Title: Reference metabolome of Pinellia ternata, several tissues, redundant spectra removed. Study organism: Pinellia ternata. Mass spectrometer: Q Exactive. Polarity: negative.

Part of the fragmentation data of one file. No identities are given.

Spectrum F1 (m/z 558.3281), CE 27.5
Tall: [279.233]
Medium: [281.249]
Short: [78.959 253.093 280.236 506.326]

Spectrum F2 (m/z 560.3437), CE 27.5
Tall: [281.249]
Short: [78.959 167.012 253.093]

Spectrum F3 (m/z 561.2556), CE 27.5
Tall: [279.233]
Medium: [61.988 78.959 476.278 504.309 561.255]
Short: [140.012 196.038 280.237]

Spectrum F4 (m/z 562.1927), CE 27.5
Tall: [353.065 383.076]
Medium: [61.988 163.803 270.789 295.061 297.076 327.123 339.126 365.068 473.104]

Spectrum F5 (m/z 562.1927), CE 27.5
Tall: [151.040 357.134]
Medium: [69.094 136.017]
Short: [69.090 71.014 104.102 121.030 269.045 312.293 353.065 358.135 383.075]

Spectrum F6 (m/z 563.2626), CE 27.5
Tall: [353.066 383.077]
Medium: [291.197 295.062 297.076 325.071 443.097 473.109 563.266]
Short: [59.014 95.060 117.034 118.894 183.167 200.057 231.882 253.092 283.060 296.070 323.055 365.067 395.076]

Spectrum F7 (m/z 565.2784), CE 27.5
Tall: [61.988 96.960 293.211 565.279]
Medium: [115.065 181.091]

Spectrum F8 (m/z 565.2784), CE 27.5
Tall: [61.988 116.929 237.111 565.281]
Medium: [58.953 275.206 278.989]

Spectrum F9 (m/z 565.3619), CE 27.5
Tall: [255.233 283.264 483.272 508.341]
Medium: [78.959 94.925 152.996]
Short: [61.988 116.929 135.179 224.069 279.232 448.698]

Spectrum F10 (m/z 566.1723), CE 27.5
Tall: [61.988]

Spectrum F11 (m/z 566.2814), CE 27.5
Tall: [61.988]

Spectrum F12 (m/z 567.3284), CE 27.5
Tall: [362.270]
Short: [108.022 121.029 361.262 363.272]

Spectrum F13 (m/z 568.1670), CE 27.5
Tall: [61.988]

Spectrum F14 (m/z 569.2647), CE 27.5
Tall: [116.929]
Short: [99.926]

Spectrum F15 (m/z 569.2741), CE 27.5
Tall: [371.244]
Medium: [59.014 78.919]
Short: [61.988 71.014 372.247 569.269]

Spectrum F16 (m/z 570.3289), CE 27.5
Tall: [348.254]
Medium: [347.246]
Short: [59.014 61.988 108.022 121.030 349.257]

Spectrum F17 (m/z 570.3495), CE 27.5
Tall: [61.988]

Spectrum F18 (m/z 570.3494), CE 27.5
Tall: [61.988]

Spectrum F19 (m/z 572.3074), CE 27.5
Tall: [293.212]
Medium: [253.093]
Short: [59.014 61.988 235.170 275.202]

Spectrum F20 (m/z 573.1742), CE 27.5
Tall: [61.988 144.908 195.066 327.123 339.125]

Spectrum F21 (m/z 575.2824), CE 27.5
Tall: [59.014 103.015]

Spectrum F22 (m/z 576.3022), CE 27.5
Tall: [61.988]

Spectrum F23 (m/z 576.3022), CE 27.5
Tall: [61.988]

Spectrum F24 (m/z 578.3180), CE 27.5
Tall: [61.988]
Short: [96.960]

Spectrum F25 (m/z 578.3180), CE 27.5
Tall: [61.988]
Short: [80.965]

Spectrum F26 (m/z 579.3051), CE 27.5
Tall: [61.988]

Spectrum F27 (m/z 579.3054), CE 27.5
Tall: [61.988]

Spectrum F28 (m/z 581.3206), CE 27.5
Tall: [61.988]

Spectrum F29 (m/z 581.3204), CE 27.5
Tall: [61.988]

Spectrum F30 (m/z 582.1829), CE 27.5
Tall: [61.988]

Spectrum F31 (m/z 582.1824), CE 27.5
Tall: [61.988]

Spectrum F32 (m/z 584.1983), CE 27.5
Tall: [61.988]

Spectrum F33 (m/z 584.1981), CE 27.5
Tall: [61.988]

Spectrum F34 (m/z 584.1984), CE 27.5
Tall: [61.988]

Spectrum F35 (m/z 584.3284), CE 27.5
Tall: [61.988]

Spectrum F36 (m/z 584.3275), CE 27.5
Tall: [61.988]

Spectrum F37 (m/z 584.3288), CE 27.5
Tall: [61.988]

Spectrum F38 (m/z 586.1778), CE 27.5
Tall: [61.988]

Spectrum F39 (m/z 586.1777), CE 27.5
Tall: [61.988]

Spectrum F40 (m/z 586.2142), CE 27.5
Tall: [61.988]
